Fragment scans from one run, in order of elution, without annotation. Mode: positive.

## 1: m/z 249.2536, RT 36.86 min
over 50%: 132.138. 15 to 50%: 118.123. 4 to 15%: 173.036.

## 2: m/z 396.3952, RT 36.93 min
over 50%: 378.406. 15 to 50%: 379.400, 368.413, 364.359, 337.372. 4 to 15%: 361.350, 360.390, 354.159, 351.411, 350.347, 341.277, 339.368, 338.281, 336.338, 335.701, 332.373, 318.668, 297.115, 278.348, 191.224, 177.187. up to 4%: 233.155.

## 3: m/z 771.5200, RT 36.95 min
over 50%: 184.073. 15 to 50%: 599.504, 337.273. 4 to 15%: 588.470, 543.472, 525.465, 185.077, 173.021, 98.984. up to 4%: 757.296, 734.579, 586.954, 586.473, 543.331, 284.334, 266.919, 238.258, 161.132, 125.000, 119.085, 109.102, 95.085.

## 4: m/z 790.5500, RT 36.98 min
over 50%: 772.600, 605.636. 15 to 50%: 773.643, 649.601. 4 to 15%: 756.670, 754.675, 690.672, 650.604, 619.708, 284.337, 184.041. up to 4%: 758.693, 732.765, 730.717, 692.758, 688.646, 679.646, 606.396, 541.669, 433.330.

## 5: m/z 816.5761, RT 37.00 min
over 50%: 798.700. 15 to 50%: 184.064. 4 to 15%: 739.635, 716.600, 675.700. up to 4%: 799.332, 678.601, 621.634.

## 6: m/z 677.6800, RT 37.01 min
over 50%: 340.387, 339.382, 338.381. 4 to 15%: 659.652, 322.330. up to 4%: 184.062.

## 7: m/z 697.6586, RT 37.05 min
over 50%: 680.417. 15 to 50%: 679.789, 599.546. 4 to 15%: 681.412, 637.554, 600.569, 323.288. up to 4%: 678.925, 665.724, 662.602, 661.758, 639.681, 638.782, 634.648, 603.766, 573.644, 566.613, 518.668, 475.490, 360.398, 184.084.

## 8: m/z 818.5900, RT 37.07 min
over 50%: 800.745, 678.607. 15 to 50%: 718.678, 482.364, 481.348, 458.327, 457.367, 184.108. 4 to 15%: 782.691, 759.656, 677.897, 633.702, 185.104. up to 4%: 801.624, 741.741, 679.390, 480.399, 384.422, 383.320.

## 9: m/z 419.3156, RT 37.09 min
over 50%: 275.133, 127.095. 15 to 50%: 293.242. up to 4%: 276.008, 149.054.

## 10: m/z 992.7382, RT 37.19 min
over 50%: 975.938, 645.642, 631.602. 15 to 50%: 974.869, 957.944, 939.908, 921.840, 903.877, 659.616, 649.621, 641.538, 627.573, 613.673, 549.504, 531.527, 521.555, 519.522, 355.315, 351.305, 295.245, 291.171, 277.231.

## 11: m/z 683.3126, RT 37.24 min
over 50%: 429.157. 15 to 50%: 355.084. 4 to 15%: 445.099, 429.765, 341.061, 280.968. up to 4%: 666.453, 641.635, 295.128.

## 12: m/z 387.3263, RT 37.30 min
over 50%: 201.195. 15 to 50%: 370.422. 4 to 15%: 369.355, 352.378, 219.189, 202.205, 173.211.

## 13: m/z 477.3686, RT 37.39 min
over 50%: 460.378, 459.484. 15 to 50%: 421.403. 4 to 15%: 458.551, 445.323, 419.387, 417.275, 403.280, 401.363, 371.315, 151.105. up to 4%: 432.364, 420.504, 393.240, 375.722, 366.669, 355.373, 281.237, 251.262, 239.168, 221.212, 137.031.

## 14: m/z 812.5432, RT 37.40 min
over 50%: 794.681, 700.713, 627.620. 15 to 50%: 671.551, 184.098. 4 to 15%: 795.595, 780.627, 753.700, 714.682, 628.366. up to 4%: 776.809, 769.609, 768.774, 762.745, 754.693, 724.677, 632.628, 572.541, 496.265, 476.406, 475.385, 392.455.

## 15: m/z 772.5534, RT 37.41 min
over 50%: 184.123. 15 to 50%: 755.628, 185.096. up to 4%: 675.698, 632.685, 497.485.

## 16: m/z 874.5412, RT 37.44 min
over 50%: 856.721, 689.770. 15 to 50%: 838.816, 733.731. 4 to 15%: 857.755, 842.686, 824.737, 816.715, 815.744, 814.801, 787.686, 756.553, 730.720, 728.783, 716.683, 714.536, 708.624, 702.587, 701.672, 690.596, 648.507, 184.049.

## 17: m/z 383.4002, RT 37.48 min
over 50%: 365.385. 15 to 50%: 366.421, 323.353, 247.272. 4 to 15%: 355.392, 347.390, 327.264, 325.319, 324.270, 313.371, 309.355, 285.337, 257.261, 239.232, 211.226, 203.239, 163.188, 161.130, 123.144. up to 4%: 187.217, 171.170, 99.135.

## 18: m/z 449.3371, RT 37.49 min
over 50%: 431.398. 4 to 15%: 432.285, 413.422, 403.443, 393.317, 391.432, 389.391, 313.357, 151.131, 123.149. up to 4%: 417.360, 395.703, 390.335, 371.361, 365.402, 323.250, 309.237, 291.243, 281.339, 193.113, 179.199, 165.170.

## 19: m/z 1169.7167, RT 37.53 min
over 50%: 1153.098, 1152.041. 15 to 50%: 1160.685, 1126.086, 1055.702, 1017.805, 1002.792, 971.893, 940.792, 906.524, 867.431, 856.594, 842.611, 821.692, 814.328, 749.455, 700.634, 689.479, 663.117, 625.349, 594.617, 537.537.

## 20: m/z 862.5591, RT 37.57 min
over 50%: 844.639. 15 to 50%: 845.573, 818.652, 803.722, 802.891, 677.744. 4 to 15%: 830.792, 828.667, 827.726, 826.853, 819.607, 804.642, 786.905, 775.661, 762.651, 744.751, 721.586, 718.653, 520.469, 509.315, 485.466, 184.147.

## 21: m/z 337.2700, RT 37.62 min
over 50%: 321.376. 4 to 15%: 240.300, 212.256, 125.159, 97.090. up to 4%: 319.351, 268.318, 263.298, 254.214, 245.105, 198.217, 184.215, 175.217, 161.130, 151.198, 135.104.

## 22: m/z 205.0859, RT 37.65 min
over 50%: 178.790, 118.950, 106.137, 97.081, 90.029, 90.027.

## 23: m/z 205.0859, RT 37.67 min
over 50%: 149.037. 15 to 50%: 164.119. 4 to 15%: 203.174, 187.193. up to 4%: 149.806, 145.127.

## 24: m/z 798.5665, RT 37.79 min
over 50%: 780.639. 15 to 50%: 657.612, 184.056. 4 to 15%: 762.696, 755.568, 739.716, 639.599, 407.264. up to 4%: 737.627, 615.694, 613.678, 435.430, 392.358.

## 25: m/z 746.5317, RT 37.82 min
over 50%: 184.025. 15 to 50%: 728.616. 4 to 15%: 605.612, 478.317. up to 4%: 729.690, 648.672, 546.532, 532.482, 388.305, 184.866.

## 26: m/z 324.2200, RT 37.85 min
over 50%: 279.237. 15 to 50%: 306.367. 4 to 15%: 307.301, 305.743, 289.320, 282.300, 265.260, 264.225, 237.251, 111.120. up to 4%: 294.267, 292.268, 280.218, 259.128, 212.260, 205.165, 194.242.

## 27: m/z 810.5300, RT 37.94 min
over 50%: 625.660. 15 to 50%: 793.704, 792.730, 751.491, 669.706, 184.051. 4 to 15%: 778.797, 767.630, 712.736, 669.020, 474.309, 473.461, 456.438, 455.329, 421.425, 341.350. up to 4%: 792.044, 774.768, 752.613, 723.721, 526.546, 453.234.

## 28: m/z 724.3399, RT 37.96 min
over 50%: 706.735, 364.312, 184.047. 15 to 50%: 707.636, 705.774, 666.646, 664.781, 651.530, 626.639, 625.741, 583.533, 390.352, 341.424. 4 to 15%: 692.640, 689.622, 687.738, 601.256, 458.335, 423.386, 386.404, 361.363, 335.348.

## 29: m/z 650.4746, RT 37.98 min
over 50%: 184.120. 15 to 50%: 595.447. 4 to 15%: 633.605, 632.537, 376.276. up to 4%: 592.649, 539.377.

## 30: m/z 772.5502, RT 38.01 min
over 50%: 184.055. 4 to 15%: 754.604, 589.641. up to 4%: 631.676, 516.381, 496.400.

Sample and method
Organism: Mus musculus; MERS coronavirus
Acquired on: LTQ Orbitrap Velos
Preparation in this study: MPLEx chloroform/methanol extraction of lung homogenate; lipid (organic) phase analysed by LC-MS/MS on an LTQ Orbitrap Velos, positive mode, HSS T3 column.
Study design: Lipidomics of lungs from hDPP4 transgenic mice infected with mouse-adapted icMERS-CoV at two doses, compared with mock-infected controls, sampled on days 2, 4 and 7. The study is part of a multi-omics compendium of host responses to viral infection.
Dose: 5x10^4 pfu
Treatment: icMERS-CoV MA1 infection, 5x10^4 pfu
Material: lung
Strain: C57BL/6J-hDPP4
Method: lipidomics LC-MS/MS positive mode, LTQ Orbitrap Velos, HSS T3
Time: day 2
Data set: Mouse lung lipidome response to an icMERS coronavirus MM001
